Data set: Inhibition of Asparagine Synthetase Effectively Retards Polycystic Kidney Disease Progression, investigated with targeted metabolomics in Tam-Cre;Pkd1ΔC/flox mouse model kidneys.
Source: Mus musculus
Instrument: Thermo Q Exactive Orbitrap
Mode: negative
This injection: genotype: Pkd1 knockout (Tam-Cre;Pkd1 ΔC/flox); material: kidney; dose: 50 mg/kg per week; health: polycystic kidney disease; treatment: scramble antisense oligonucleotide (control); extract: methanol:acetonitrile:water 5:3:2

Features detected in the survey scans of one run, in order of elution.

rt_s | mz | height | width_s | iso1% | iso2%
123 | 155.108 | 2.3e5 | 2 | - | -
123 | 269.176 | 1.5e5 | 4 | - | -
123 | 557.336 | 1.1e5 | 1 | - | -
123 | 827.564 | 5.0e5 | 16 | - | -
123 | 489.278 | 3.7e5 | 2 | 37 | -
123 | 405.228 | 3.6e5 | 2 | 26 | -
123 | 391.213 | 3.4e5 | 1 | 20 | -
123 | 389.292 | 2.3e5 | 4 | - | -
123 | 463.264 | 1.3e5 | 2 | - | -
123 | 832.599 | 1.1e5 | 11 | - | -
123 | 482.756 | 8.8e4 | 6 | 56 | -
123 | 760.513 | 7.9e4 | 13 | - | -
123 | 333.247 | 5.7e5 | 1 | - | -
123 | 352.202 | 3.7e5 | 4 | - | -
123 | 869.611 | 3.6e5 | 21 | - | -
123 | 197.061 | 2.2e5 | 1 | - | -
123 | 255.079 | 2.0e5 | 1 | - | -
123 | 806.498 | 1.9e5 | 9 | 61 | -
123 | 211.127 | 1.9e5 | 10 | - | -
123 | 297.047 | 1.5e5 | 1 | - | -
123 | 277.145 | 1.4e5 | 1 | - | -
123 | 800.545 | 1.2e5 | 9 | - | -
123 | 571.313 | 1.1e5 | 2 | - | -
123 | 439.274 | 1.0e5 | 1 | - | -
123 | 421.148 | 8.6e4 | 8 | - | -
123 | 295.155 | 8.5e4 | 1 | - | -
123 | 853.579 | 7.9e4 | 5 | - | -
123 | 387.286 | 4.6e5 | 2 | - | -
123 | 365.236 | 1.8e5 | 1 | - | -
123 | 879.595 | 1.2e5 | 10 | - | -
124 | 106.041 | 3.1e5 | 2 | - | -
124 | 215.051 | 2.6e5 | 2 | - | -
124 | 179.071 | 2.3e5 | 1 | - | -
124 | 438.299 | 1.8e5 | 2 | - | -
124 | 819.594 | 1.6e5 | 18 | - | -
124 | 782.498 | 5.8e5 | 10 | 49 | -
124 | 566.346 | 5.1e5 | 2 | 29 | -
124 | 239.165 | 4.7e5 | 1 | 15 | -
124 | 229.181 | 3.9e5 | 2 | 24 | -
124 | 215.165 | 3.7e5 | 1 | - | -
124 | 379.234 | 2.5e5 | 1 | - | -
124 | 409.262 | 1.6e5 | 2 | - | -
124 | 437.267 | 1.5e5 | 2 | - | -
124 | 229.144 | 1.0e5 | 2 | - | -
124 | 361.010 | 6.6e4 | 2 | - | -
124 | 841.579 | 7.2e5 | 18 | - | -
124 | 430.263 | 4.1e5 | 1 | 23 | -
124 | 349.242 | 1.5e5 | 1 | - | -
124 | 297.244 | 6.5e4 | 4 | - | -
124 | 166.051 | 7.1e4 | 3 | - | -
124 | 763.511 | 7.1e4 | 1 | - | -
124 | 371.084 | 6.7e4 | 13 | - | -
125 | 158.939 | 2.2e5 | 4 | - | -
125 | 193.087 | 2.0e5 | 2 | - | -
125 | 315.218 | 9.5e4 | 2 | - | -
125 | 293.176 | 5.5e5 | 2 | - | -
125 | 78.919 | 4.6e5 | 3 | - | -
125 | 419.257 | 4.2e5 | 1 | 31 | -
125 | 299.186 | 3.5e5 | 1 | 17 | -
125 | 271.191 | 3.4e5 | 2 | - | -
125 | 473.403 | 3.1e5 | 2 | 49 | -
125 | 237.150 | 2.2e5 | 2 | - | -
125 | 227.202 | 1.5e5 | 3 | - | -
125 | 449.312 | 1.4e5 | 2 | - | -
125 | 429.213 | 1.1e5 | 14 | - | -
125 | 638.440 | 1.1e5 | 1 | - | -
125 | 180.957 | 7.3e4 | 12 | - | -
125 | 480.309 | 6.2e5 | 3 | 25 | -
125 | 530.302 | 4.9e5 | 3 | 30 | 39
125 | 585.328 | 2.4e5 | 1 | 37 | -
125 | 311.117 | 2.3e5 | 10 | - | -
125 | 421.263 | 1.9e5 | 11 | - | -
125 | 112.988 | 1.4e5 | 5 | - | -
125 | 636.388 | 1.3e5 | 4 | 61 | -
125 | 286.202 | 1.1e5 | 2 | - | -
125 | 226.181 | 9.9e4 | 1 | - | -
125 | 612.261 | 7.0e5 | 2 | 47 | 10
125 | 126.965 | 6.4e5 | 22 | - | -
125 | 341.270 | 2.0e5 | 1 | - | -
125 | 557.321 | 1.7e5 | 3 | - | -
125 | 836.542 | 1.3e5 | 11 | - | -
125 | 636.350 | 9.1e4 | 2 | - | -
125 | 315.254 | 8.7e4 | 3 | - | -
125 | 138.588 | 8.0e4 | 2 | - | -
125 | 537.331 | 7.6e4 | 1 | - | -
126 | 224.028 | 3.0e5 | 1 | - | -
126 | 357.228 | 1.7e5 | 2 | - | -
126 | 392.317 | 1.3e5 | 3 | - | -
126 | 285.065 | 1.0e5 | 1 | - | -
126 | 305.176 | 1.0e5 | 2 | - | -
126 | 295.191 | 9.3e4 | 4 | - | -
126 | 608.319 | 7.9e4 | 2 | - | -
126 | 93.824 | 7.7e4 | 1 | - | -
126 | 283.191 | 2.7e5 | 3 | 18 | -
126 | 163.040 | 1.3e5 | 1 | - | -
126 | 531.333 | 7.0e4 | 2 | - | -
126 | 259.137 | 3.5e5 | 1 | - | -
126 | 193.123 | 2.8e5 | 1 | - | -
126 | 245.121 | 1.4e5 | 1 | - | -
126 | 548.263 | 1.1e5 | 4 | - | -
